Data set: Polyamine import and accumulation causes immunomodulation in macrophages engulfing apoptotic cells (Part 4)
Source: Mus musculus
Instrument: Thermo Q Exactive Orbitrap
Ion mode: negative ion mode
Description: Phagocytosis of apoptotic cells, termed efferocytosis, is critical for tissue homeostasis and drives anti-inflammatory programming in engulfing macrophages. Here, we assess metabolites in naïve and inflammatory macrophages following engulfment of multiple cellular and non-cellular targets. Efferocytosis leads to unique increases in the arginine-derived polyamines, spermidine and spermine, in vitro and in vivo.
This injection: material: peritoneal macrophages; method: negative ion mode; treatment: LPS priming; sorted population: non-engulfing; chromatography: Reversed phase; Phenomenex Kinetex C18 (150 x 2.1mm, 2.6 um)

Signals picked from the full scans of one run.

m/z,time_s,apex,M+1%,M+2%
89.013,3,5.8e3,-,-
238.869,3,5.2e3,-,-
96.976,5,1.9e4,-,-
145.069,5,5.9e3,-,-
196.943,5,7.0e3,-,-
101.042,5,4.5e3,-,-
177.040,6,5.8e3,-,-
190.964,6,5.8e3,-,-
184.097,6,5.2e3,-,-
164.963,6,6.7e3,-,-
149.023,7,6.0e3,-,-
97.011,7,5.5e3,-,-
91.038,7,4.7e3,-,-
96.976,7,1.8e4,-,-
220.965,7,6.5e3,-,-
230.955,7,5.5e3,-,-
100.990,7,5.1e3,-,-
109.035,8,4.9e3,-,-
154.974,9,6.2e3,-,-
168.947,9,5.9e3,-,-
186.076,9,5.2e3,-,-
131.035,9,8.9e3,-,-
221.957,10,5.3e3,-,-
220.913,10,5.0e3,-,-
116.931,10,3.1e4,-,-
198.965,10,6.5e3,-,-
94.982,10,6.2e3,-,-
140.001,11,6.3e3,-,-
129.074,11,5.0e3,-,-
118.028,12,6.0e3,-,-
66.016,12,4.9e3,-,-
200.910,12,4.8e3,-,-
155.943,12,4.7e3,-,-
116.924,12,3.2e4,-,-
138.018,12,1.5e4,-,-
236.971,12,7.6e3,-,-
248.960,12,6.9e3,-,-
256.846,12,6.2e3,-,-
170.045,12,6.1e3,-,-
220.965,12,6.0e3,-,-
